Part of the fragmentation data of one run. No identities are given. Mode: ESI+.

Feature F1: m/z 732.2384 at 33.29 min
**abundant, above 25% of base peak** 184.015
**less abundant, 5-25%** 373.067; 429.107; 430.193; 431.106; 446.183; 447.079; 547.588; 590.526; 591.477; 669.094; 714.535; 715.607
**low abundance, below 5%** 371.217

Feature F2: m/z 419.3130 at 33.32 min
**abundant, above 25% of base peak** 127.061; 275.062
**less abundant, 5-25%** 85.096; 113.062; 141.033; 148.963; 261.073; 289.056; 293.121; 307.190

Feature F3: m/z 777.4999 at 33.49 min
**abundant, above 25% of base peak** 184.072; 311.235; 313.272; 385.271
**less abundant, 5-25%** 129.054; 185.076; 269.225; 293.225; 777.506
**low abundance, below 5%** 155.009; 213.163; 227.178; 367.259; 636.453

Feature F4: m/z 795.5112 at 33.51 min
**abundant, above 25% of base peak** 184.072; 311.235; 313.272; 385.271; 612.464
**less abundant, 5-25%** 129.054; 185.075; 213.162; 227.176; 269.226; 293.224; 367.260; 403.282; 795.502

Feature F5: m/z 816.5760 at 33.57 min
**abundant, above 25% of base peak** 183.991; 433.222; 631.642; 798.595
**less abundant, 5-25%** 341.303; 519.449; 531.480; 639.530; 642.457; 657.655; 675.567; 716.535; 780.535; 799.504

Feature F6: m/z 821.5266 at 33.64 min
**abundant, above 25% of base peak** 184.072; 339.287
**less abundant, 5-25%** 185.076; 293.224; 311.235; 385.271; 638.477
**low abundance, below 5%** 124.999; 367.260; 649.518

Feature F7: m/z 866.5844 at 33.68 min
**abundant, above 25% of base peak** 339.275; 385.295; 866.597
**less abundant, 5-25%** 337.327; 387.294; 463.239; 509.326; 510.282; 627.689; 649.730; 681.711; 803.613; 821.685; 848.637

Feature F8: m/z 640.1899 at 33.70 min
**abundant, above 25% of base peak** 281.051; 297.130; 298.999; 355.029; 371.163; 455.424; 559.547; 577.488; 583.374; 584.309; 595.344; 621.549; 622.518; 623.379

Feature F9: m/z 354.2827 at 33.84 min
**abundant, above 25% of base peak** 103.052; 175.051; 337.218
**less abundant, 5-25%** 266.945; 336.239
**low abundance, below 5%** 309.172

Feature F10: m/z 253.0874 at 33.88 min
**abundant, above 25% of base peak** 195.004; 211.014; 235.148
**less abundant, 5-25%** 95.115; 168.969; 175.013; 177.035; 193.124; 197.117; 207.094; 217.223; 225.175; 236.264
**low abundance, below 5%** 151.057

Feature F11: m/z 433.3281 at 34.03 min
**abundant, above 25% of base peak** 85.092; 127.063; 141.069; 275.042; 289.107; 293.139; 307.179; 320.902; 322.961; 415.247
**less abundant, 5-25%** 149.023; 167.000; 377.155; 388.393

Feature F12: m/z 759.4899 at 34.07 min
**abundant, above 25% of base peak** 313.243; 449.285; 503.257; 623.604
**less abundant, 5-25%** 184.007; 211.081; 280.994; 293.216; 311.231; 349.252; 367.305; 375.254; 504.131; 741.701

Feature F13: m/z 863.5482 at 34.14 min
**abundant, above 25% of base peak** 656.671; 678.631; 722.698; 776.561; 804.683; 805.680; 845.586
**less abundant, 5-25%** 207.966; 607.175; 787.500; 789.527; 801.236; 819.653; 846.596

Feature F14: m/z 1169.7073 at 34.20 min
**abundant, above 25% of base peak** 809.906; 816.855; 878.817; 913.423; 1003.656; 1045.361; 1055.478; 1083.183; 1085.159; 1095.897; 1107.347; 1109.739; 1151.883; 1152.940

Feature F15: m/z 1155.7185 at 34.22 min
**abundant, above 25% of base peak** 1137.307; 1137.993
**less abundant, 5-25%** 541.359; 655.727; 796.646; 939.467; 953.767; 980.826; 981.961; 995.563; 1052.136; 1071.323; 1097.774; 1110.372

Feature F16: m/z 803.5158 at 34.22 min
**abundant, above 25% of base peak** 184.072; 339.287
**less abundant, 5-25%** 135.116; 155.010; 185.075; 195.002; 269.224; 293.225; 311.235; 385.271; 803.511
**low abundance, below 5%** 95.085; 109.101; 121.100

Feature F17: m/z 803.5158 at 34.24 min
**abundant, above 25% of base peak** 339.263; 385.318; 785.555
**less abundant, 5-25%** 293.243; 311.227; 465.232; 618.561; 631.535; 649.590; 662.532; 729.385; 744.659
**low abundance, below 5%** 337.287; 767.680

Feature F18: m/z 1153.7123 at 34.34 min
**abundant, above 25% of base peak** 521.567; 844.841; 845.714; 846.748; 1135.907
**less abundant, 5-25%** 520.545; 634.554; 684.699; 713.538; 984.583; 1062.042; 1093.178; 1114.708; 1118.027

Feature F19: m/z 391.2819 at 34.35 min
**abundant, above 25% of base peak** 113.069; 148.988; 279.141
**less abundant, 5-25%** 166.978; 261.046; 373.285
**low abundance, below 5%** 233.116

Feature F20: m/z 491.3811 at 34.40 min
**abundant, above 25% of base peak** 428.405; 446.312; 473.392
**less abundant, 5-25%** 195.026; 341.260; 392.344; 403.150; 415.335; 431.334; 433.390; 445.447; 449.237; 455.412; 474.104

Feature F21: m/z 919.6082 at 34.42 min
**abundant, above 25% of base peak** 605.560; 662.387; 757.815; 805.476; 832.593; 845.578; 850.052; 856.643; 859.772; 861.702; 887.615; 901.625
**less abundant, 5-25%** 551.618; 679.309

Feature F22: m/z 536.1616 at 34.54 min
**abundant, above 25% of base peak** 149.044; 281.049; 299.060; 415.034
**less abundant, 5-25%** 167.054; 221.083; 223.062; 239.094; 326.964; 341.016; 344.974; 359.026; 417.855; 476.868

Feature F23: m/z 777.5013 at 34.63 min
**abundant, above 25% of base peak** 184.072; 311.235; 313.272
**less abundant, 5-25%** 155.010; 185.076; 269.224; 293.225; 385.271; 777.498
**low abundance, below 5%** 213.162; 227.178; 367.262

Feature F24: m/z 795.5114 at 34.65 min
**abundant, above 25% of base peak** 184.072; 313.272
**less abundant, 5-25%** 98.983; 120.965; 124.999; 185.076; 195.001; 269.225; 293.223; 311.236; 385.273; 434.232; 465.237; 612.462

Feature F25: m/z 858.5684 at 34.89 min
**abundant, above 25% of base peak** 184.072; 207.997; 771.483
**less abundant, 5-25%** 120.965; 185.075; 651.532; 673.511
**low abundance, below 5%** 186.077; 315.198; 341.305; 487.216

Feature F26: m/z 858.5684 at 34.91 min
**abundant, above 25% of base peak** 673.603; 771.639; 840.651
**less abundant, 5-25%** 651.832; 674.794; 826.805
**low abundance, below 5%** 184.016; 671.573; 672.595; 760.640; 808.677; 822.566

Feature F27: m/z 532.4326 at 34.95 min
**abundant, above 25% of base peak** 433.302; 487.414; 514.501; 515.440
**less abundant, 5-25%** 123.067; 195.017; 431.262; 451.238; 458.276; 469.251; 472.368; 474.458; 497.278; 513.878

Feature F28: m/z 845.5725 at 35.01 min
**abundant, above 25% of base peak** 184.072; 219.173; 506.233; 507.235
**less abundant, 5-25%** 120.965; 217.157; 339.287; 346.175; 389.302; 457.231; 459.243; 460.250; 505.226; 509.260

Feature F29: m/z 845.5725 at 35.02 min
**abundant, above 25% of base peak** 219.139; 564.348; 632.354
**less abundant, 5-25%** 217.175; 346.185; 457.262; 505.269; 506.361; 507.311; 509.355; 576.353; 660.637; 688.480; 827.719

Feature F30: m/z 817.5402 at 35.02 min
**abundant, above 25% of base peak** 184.072
**less abundant, 5-25%** 185.076; 195.002; 313.271; 314.273; 337.271; 339.287; 415.219; 433.230; 434.232; 487.219; 488.223; 505.228; 506.233

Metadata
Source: Mus musculus
Acquired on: LTQ Orbitrap Velos Pro
Preparation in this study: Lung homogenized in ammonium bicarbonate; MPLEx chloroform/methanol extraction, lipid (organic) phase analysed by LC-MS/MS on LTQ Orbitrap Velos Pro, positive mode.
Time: 7 days
Material: lung
Method: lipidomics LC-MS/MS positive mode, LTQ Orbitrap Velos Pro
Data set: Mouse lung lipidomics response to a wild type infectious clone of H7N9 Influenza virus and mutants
